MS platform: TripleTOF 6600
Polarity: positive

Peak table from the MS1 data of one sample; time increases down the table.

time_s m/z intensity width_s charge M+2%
225 456.253 1.2e3 30 1 -
226 295.163 6.9e3 3 1 -
226 303.527 2.6e3 3 3 -
226 301.139 1.4e3 8 1 -
227 404.207 8.2e3 4 1 -
227 330.164 5.1e3 4 1 -
227 329.151 4.5e3 4 - -
227 317.172 2.8e3 3 2 -
227 375.526 2.7e3 4 3 -
227 493.221 2.5e3 3 2 -
227 193.564 1.8e3 3 - -
228 217.081 5.7e3 4 - -
228 261.654 2.1e3 3 - -
228 374.492 9.5e3 3 3 -
228 358.858 7.9e3 3 - -
228 488.748 7.6e3 3 2 -
228 545.267 6.2e3 3 - -
228 277.380 5.5e3 3 - -
228 553.248 5.3e3 3 2 -
228 374.158 5.1e3 3 1 -
228 350.517 4.0e3 3 3 -
228 561.234 3.6e3 3 2 -
228 1067.542 2.9e3 3 1 -
228 336.147 2.8e3 3 3 -
228 371.840 2.6e3 3 3 -
228 363.844 2.5e3 3 - -
228 355.413 2.4e3 3 3 -
228 377.162 2.3e3 3 3 -
228 431.234 2.0e3 3 2 -
228 277.630 1.7e3 3 - -
228 560.732 1.6e3 3 - -
228 387.142 1.6e3 3 - -
228 572.221 1.4e3 3 - -
228 215.101 1.3e3 3 - -
228 557.255 1.3e3 3 - -
228 386.809 1.2e3 3 - -
228 564.238 1.2e3 3 - -
228 556.254 1.1e3 3 - -
228 475.734 1.0e3 3 - -
228 549.274 1.0e3 3 - -
229 1095.451 4.0e3 3 3 -
229 822.091 3.0e3 3 - -
229 821.841 1.7e3 4 2 -
229 822.592 1.5e3 4 - -
229 1048.760 1.3e3 4 3 -
229 420.201 1.2e3 7 1 -
229 831.576 1.0e3 4 - -
230 973.740 7.8e3 4 3 -
230 781.326 7.0e3 4 2 -
230 782.080 4.9e3 4 - -
230 791.064 4.8e3 4 2 -
230 326.114 4.7e3 4 - -
230 790.813 3.2e3 3 2 -
230 316.683 2.9e3 3 - -
230 366.136 2.5e3 5 1 -
230 794.807 2.5e3 3 2 -
230 795.059 2.3e3 5 2 -
230 787.322 1.8e3 5 2 -
230 787.072 1.8e3 3 2 -
230 1054.084 1.5e3 3 3 -
230 292.126 1.4e3 3 - -
230 360.228 1.1e3 3 - -
230 991.716 1.1e3 4 3 -
231 741.064 9.7e3 3 2 -
231 415.169 8.6e3 3 1 -
231 280.816 8.2e3 3 - -
231 740.812 6.8e3 4 2 -
231 166.085 6.6e3 4 1 -
231 222.643 6.5e3 3 2 -
231 750.552 5.4e3 4 2 -
231 750.301 4.3e3 3 2 -
231 347.226 3.7e3 3 1 -
231 754.544 3.6e3 3 2 -
231 260.195 3.3e3 3 - -
231 754.294 3.1e3 3 2 -
231 299.469 2.8e3 3 - -
231 300.132 2.3e3 4 - -
231 301.137 2.2e3 11 - -
231 699.782 2.1e3 4 - -
231 1000.063 2.0e3 3 3 -
231 286.134 2.0e3 4 - -
231 746.807 1.9e3 3 2 -
231 865.704 1.7e3 3 3 -
231 223.105 1.6e3 4 - -
231 444.278 1.6e3 3 - -
231 746.557 1.5e3 3 2 -
231 699.530 1.3e3 3 2 -
231 994.741 1.3e3 3 3 -
231 400.175 1.3e3 3 - -
231 204.085 1.2e3 4 - -
231 927.713 1.2e3 4 - -
231 932.373 1.2e3 3 3 -
231 938.703 1.2e3 3 - -
231 347.697 1.2e3 2 - -
231 1196.513 1.2e3 3 2 -
231 262.638 1.1e3 2 - -
232 362.677 1.8e3 3 2 -
232 523.245 1.5e3 7 2 -
232 490.763 1.1e3 3 - -
233 440.241 8.0e3 3 - -
233 344.173 3.5e3 3 3 -
233 389.717 3.2e3 3 2 -
233 349.497 2.0e3 3 - -
233 386.200 1.7e3 4 - -
233 325.521 1.6e3 3 3 -
233 385.542 1.3e3 3 3 -
233 507.771 1.2e3 3 - -
233 375.527 6.8e3 3 3 -
233 249.596 5.0e3 3 2 -
233 482.218 2.0e3 3 - -
233 257.582 1.7e3 3 - -
233 378.198 1.5e3 2 - -
234 397.139 6.3e3 4 3 -
234 587.221 4.9e3 4 2 -
234 595.205 4.8e3 4 2 -
234 402.463 2.8e3 4 3 -
234 603.189 2.5e3 4 2 -
234 388.212 2.4e3 7 1 -
234 1151.453 2.1e3 3 1 20
234 392.478 1.8e3 4 3 -
234 391.813 1.5e3 4 3 -
234 602.687 1.3e3 4 - -
234 402.128 1.1e3 4 - -
235 182.080 3.6e3 3 - -
235 360.150 3.1e3 3 1 -
235 270.168 2.8e3 5 - -
235 293.124 2.7e3 4 2 -
235 239.100 2.6e3 3 - -
235 306.170 1.6e3 3 - -
235 367.158 1.2e3 3 - -
235 188.562 1.1e3 3 - -
236 421.900 6.0e3 3 3 -
236 316.678 4.4e3 3 2 -
236 316.928 2.7e3 3 - -
237 620.340 5.8e3 4 1 10
238 519.292 2.5e3 3 1 -
238 329.647 1.7e3 3 2 -
238 359.263 1.1e3 4 - -
238 465.237 8.4e3 4 3 -
238 395.189 2.8e3 3 - -
238 317.145 1.5e3 4 1 -
238 546.272 1.5e3 4 1 -
239 350.531 1.2e3 3 3 -
239 183.097 1.2e3 4 - -
240 431.211 3.1e3 4 1 -
241 400.921 1.6e3 4 2 -
242 181.024 4.4e3 19 1 43
242 464.210 2.2e3 4 - -
242 292.192 1.5e3 4 - -
242 401.172 1.3e3 4 - -
242 396.202 1.2e3 4 - -
243 451.229 9.7e3 4 2 -
243 451.479 9.0e3 4 1 -
243 361.586 6.7e3 5 - -
243 361.786 2.8e3 4 - -
243 451.981 1.9e3 4 2 -
243 601.300 1.8e3 3 3 -
243 352.184 1.8e3 4 - -
243 361.986 1.7e3 4 - -
243 474.252 1.3e3 3 - -
244 417.720 7.9e3 4 2 -
244 308.691 1.2e3 3 2 -
244 263.137 1.1e3 4 - -
244 246.860 1.1e3 14 - -
245 317.074 1.7e3 3 - -
245 567.717 1.2e3 3 2 -
246 560.317 8.8e3 3 1 6
246 282.660 3.8e3 4 2 -
246 296.657 3.2e3 4 2 -
246 444.222 2.8e3 3 1 -
246 333.190 2.3e3 3 1 -
246 299.636 2.1e3 3 2 -
246 272.149 2.0e3 3 2 -
246 307.621 1.3e3 3 2 -
246 393.177 1.3e3 4 - -
247 356.848 5.3e3 4 3 -
247 359.519 1.3e3 5 3 -
248 347.144 1.7e3 4 2 -
248 588.252 1.4e3 5 1 -
248 292.127 1.1e3 4 - -
248 495.228 9.8e3 4 3 -
248 404.715 6.7e3 3 2 -
248 384.720 6.7e3 3 2 -
248 786.442 6.6e3 3 1 10
248 602.322 6.5e3 3 1 -
248 359.204 5.5e3 4 - -
248 460.220 5.0e3 4 3 -
248 412.698 4.4e3 3 2 -
248 353.188 2.9e3 4 3 -
248 280.793 2.9e3 4 3 -
248 525.269 2.6e3 3 2 -
248 420.684 2.3e3 3 2 -
248 270.144 2.1e3 3 3 -
248 270.806 1.9e3 3 - -
248 742.336 1.8e3 4 2 -
248 428.247 1.5e3 3 1 -
248 673.357 1.5e3 3 1 -
248 356.156 1.4e3 3 - -
248 475.735 1.3e3 4 2 -
248 280.458 1.2e3 3 - -
